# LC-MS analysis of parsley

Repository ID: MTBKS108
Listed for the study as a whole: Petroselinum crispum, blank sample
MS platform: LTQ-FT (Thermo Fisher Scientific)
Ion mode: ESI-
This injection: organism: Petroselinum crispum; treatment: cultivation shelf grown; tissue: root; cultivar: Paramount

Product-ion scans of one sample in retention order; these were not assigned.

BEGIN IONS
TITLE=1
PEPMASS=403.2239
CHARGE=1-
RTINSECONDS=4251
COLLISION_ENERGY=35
205.1805 3
231.2415 3
257.1117 3
274.2058 4
276.2871 8
339.3307 6
341.4021 4
357.2867 12
359.2951 100
385.3018 5
END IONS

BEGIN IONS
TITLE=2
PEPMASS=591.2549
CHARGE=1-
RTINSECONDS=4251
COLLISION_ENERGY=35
405.3926 24
459.4062 52
473.2302 73
511.2086 30
514.2997 31
544.6031 20
545.3646 100
547.2925 48
569.4822 51
573.6028 53
END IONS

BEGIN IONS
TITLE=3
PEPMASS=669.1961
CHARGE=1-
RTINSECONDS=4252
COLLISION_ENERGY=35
294.1552 58
310.1827 92
475.4495 33
482.3616 30
573.4255 42
583.2743 30
609.2678 42
623.1605 100
625.2973 65
636.2314 66
END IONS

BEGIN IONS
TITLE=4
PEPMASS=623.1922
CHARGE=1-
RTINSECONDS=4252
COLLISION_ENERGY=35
339.2073 14
350.9895 3
362.2740 3
365.1086 99
380.2045 3
383.0688 14
459.1823 9
503.1890 100
579.2602 1
608.2973 5
END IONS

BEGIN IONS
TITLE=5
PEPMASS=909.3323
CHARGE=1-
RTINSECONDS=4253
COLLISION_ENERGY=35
712.6514 2
713.3232 21
714.3467 100
715.3344 45
768.3828 8
769.4747 6
862.3345 5
863.4348 2
892.1312 7
893.1180 4
END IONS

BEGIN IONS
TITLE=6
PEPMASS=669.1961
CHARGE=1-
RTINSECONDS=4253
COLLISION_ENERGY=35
306.1660 90
327.3582 57
459.2238 71
558.3539 41
586.0081 60
626.4267 100
634.1463 64
638.2857 47
651.4563 73
652.3589 43
END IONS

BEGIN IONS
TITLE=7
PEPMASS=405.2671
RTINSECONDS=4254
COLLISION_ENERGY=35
211.1519 2
249.2782 3
292.9308 2
341.3300 43
359.1721 100
361.2304 17
370.2284 9
373.3553 2
385.2244 5
387.3366 12
END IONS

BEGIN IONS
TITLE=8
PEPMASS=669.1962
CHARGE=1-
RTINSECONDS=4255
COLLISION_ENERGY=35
294.0449 62
345.7398 46
449.6650 24
490.5564 36
522.0010 24
623.3199 100
624.6291 38
631.2136 34
650.4753 38
654.8644 28
END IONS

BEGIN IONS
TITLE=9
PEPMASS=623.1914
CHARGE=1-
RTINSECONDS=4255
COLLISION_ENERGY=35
339.2122 17
351.2537 2
365.1259 98
380.2763 1
383.0264 11
459.2657 7
503.1409 100
608.4608 2
END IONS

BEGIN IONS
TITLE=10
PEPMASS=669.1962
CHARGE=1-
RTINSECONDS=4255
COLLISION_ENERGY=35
306.2041 49
609.5523 42
611.0770 28
617.6766 42
624.1395 100
626.1819 41
637.9803 47
651.1829 27
652.1781 58
654.0024 40
END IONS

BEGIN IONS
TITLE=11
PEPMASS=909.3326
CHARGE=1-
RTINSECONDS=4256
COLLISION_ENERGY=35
713.3290 33
714.3614 95
715.3600 100
728.3508 3
768.5573 6
769.3764 9
862.4006 12
863.4465 11
892.3099 9
893.2812 4
END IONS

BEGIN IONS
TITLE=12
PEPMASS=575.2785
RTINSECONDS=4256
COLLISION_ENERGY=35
215.0306 6
261.2098 8
359.2876 100
395.3110 9
413.2535 50
446.1779 26
457.2750 19
513.4274 3
529.1081 2
557.1714 6
END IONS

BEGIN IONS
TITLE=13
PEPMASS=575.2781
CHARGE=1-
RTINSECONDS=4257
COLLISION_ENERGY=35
215.1605 3
261.0842 6
359.2655 100
395.2384 3
413.3842 37
429.1983 2
446.0665 32
457.2007 10
503.7534 2
557.1252 4
END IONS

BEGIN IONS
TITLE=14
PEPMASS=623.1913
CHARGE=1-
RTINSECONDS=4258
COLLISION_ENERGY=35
339.1285 13
340.1570 4
351.2090 2
365.1360 86
366.2386 25
383.0163 13
459.2358 7
460.4101 2
503.1711 100
504.1640 32
END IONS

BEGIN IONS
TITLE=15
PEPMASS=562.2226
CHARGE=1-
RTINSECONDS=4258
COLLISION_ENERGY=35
269.0935 10
402.3745 3
431.1940 3
441.2670 5
466.3741 3
488.3404 3
510.3797 44
518.2779 3
528.3877 27
544.3000 100
END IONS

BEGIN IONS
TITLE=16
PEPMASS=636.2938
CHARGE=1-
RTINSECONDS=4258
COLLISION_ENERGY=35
216.0508 26
324.2786 13
342.2092 24
376.2372 62
378.0953 16
394.2977 100
540.3588 9
592.4149 26
602.3837 7
618.4487 15
END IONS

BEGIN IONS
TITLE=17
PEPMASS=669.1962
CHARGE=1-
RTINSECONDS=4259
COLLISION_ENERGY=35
391.1015 41
473.4007 51
511.3134 37
558.5314 39
575.5411 47
576.7978 51
613.2166 82
625.2906 100
626.9037 39
635.3823 36
END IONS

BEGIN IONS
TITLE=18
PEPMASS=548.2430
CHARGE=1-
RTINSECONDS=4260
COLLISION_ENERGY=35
254.2069 17
288.1338 20
306.0679 53
370.3754 36
439.3994 9
452.2652 35
496.3533 100
504.2667 8
514.3901 81
530.3757 38
END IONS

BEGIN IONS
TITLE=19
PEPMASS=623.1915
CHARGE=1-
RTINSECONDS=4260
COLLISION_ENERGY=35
339.2495 11
340.1404 3
365.1295 84
366.1070 18
383.0790 11
384.0917 2
459.2349 8
460.2740 3
503.1564 100
504.2173 30
END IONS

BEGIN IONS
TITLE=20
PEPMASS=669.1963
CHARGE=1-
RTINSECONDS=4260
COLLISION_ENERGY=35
306.3035 28
310.1629 41
344.1539 30
541.0018 33
625.0012 33
627.3341 100
634.3429 34
639.3718 60
645.5157 43
653.4514 23
END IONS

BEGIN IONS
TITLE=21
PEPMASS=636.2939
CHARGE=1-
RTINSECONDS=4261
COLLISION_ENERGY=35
216.2126 6
298.1385 7
324.1260 7
342.2601 29
360.2747 9
376.1833 53
378.3454 7
394.2076 100
592.4445 7
618.4254 17
END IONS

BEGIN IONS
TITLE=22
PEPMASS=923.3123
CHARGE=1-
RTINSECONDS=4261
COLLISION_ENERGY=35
551.2289 4
567.1898 15
726.6548 5
727.4332 37
729.3264 10
747.2869 32
781.3806 16
875.2903 33
887.2928 6
905.4013 100
END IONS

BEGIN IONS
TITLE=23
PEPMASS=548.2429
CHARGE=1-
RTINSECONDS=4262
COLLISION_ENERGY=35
254.1110 27
288.0933 33
306.1685 64
370.2645 20
427.2822 9
452.3221 20
496.3524 100
504.3553 11
514.2986 53
530.3465 37
END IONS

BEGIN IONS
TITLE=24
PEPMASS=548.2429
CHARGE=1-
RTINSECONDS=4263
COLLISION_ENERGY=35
254.0311 15
288.0694 21
306.2642 29
307.1176 20
370.2801 15
440.3093 14
496.2406 21
497.2701 100
515.2731 77
531.3701 42
END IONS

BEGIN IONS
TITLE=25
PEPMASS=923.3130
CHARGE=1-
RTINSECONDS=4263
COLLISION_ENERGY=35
551.4269 4
567.3557 8
726.4099 4
727.3000 39
729.3436 20
747.3283 39
781.3365 18
875.3531 40
887.3383 8
905.2400 100
END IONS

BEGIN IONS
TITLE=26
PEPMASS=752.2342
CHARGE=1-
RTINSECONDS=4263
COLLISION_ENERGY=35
448.0522 2
588.2616 2
623.3571 100
630.7398 2
659.5338 1
662.9532 1
704.1692 2
706.0267 1
707.8178 3
708.6202 2
END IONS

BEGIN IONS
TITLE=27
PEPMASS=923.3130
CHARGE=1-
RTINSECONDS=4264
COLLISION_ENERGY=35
727.2498 38
728.2140 52
730.3610 13
747.3475 30
748.3710 30
781.2590 17
782.3735 13
876.3675 35
905.2438 27
906.2358 100
END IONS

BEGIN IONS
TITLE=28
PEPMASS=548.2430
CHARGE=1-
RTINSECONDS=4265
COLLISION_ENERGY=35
254.2521 35
306.0893 23
307.1792 31
333.2563 22
496.4272 44
497.2847 92
505.4001 24
513.5904 19
515.3701 100
531.3132 33
END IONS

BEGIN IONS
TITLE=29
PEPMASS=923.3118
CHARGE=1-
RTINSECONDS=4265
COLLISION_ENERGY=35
727.1808 29
728.2940 38
730.3420 14
747.3152 22
748.3328 29
782.3371 11
875.3810 16
876.3831 39
905.3032 40
906.3121 100
END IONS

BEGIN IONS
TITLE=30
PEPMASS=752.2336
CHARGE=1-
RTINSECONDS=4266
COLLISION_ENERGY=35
305.9317 2
421.9718 1
491.3989 2
496.4371 2
623.2506 100
623.8726 2
651.4446 1
684.2444 1
719.4928 2
734.1224 1
END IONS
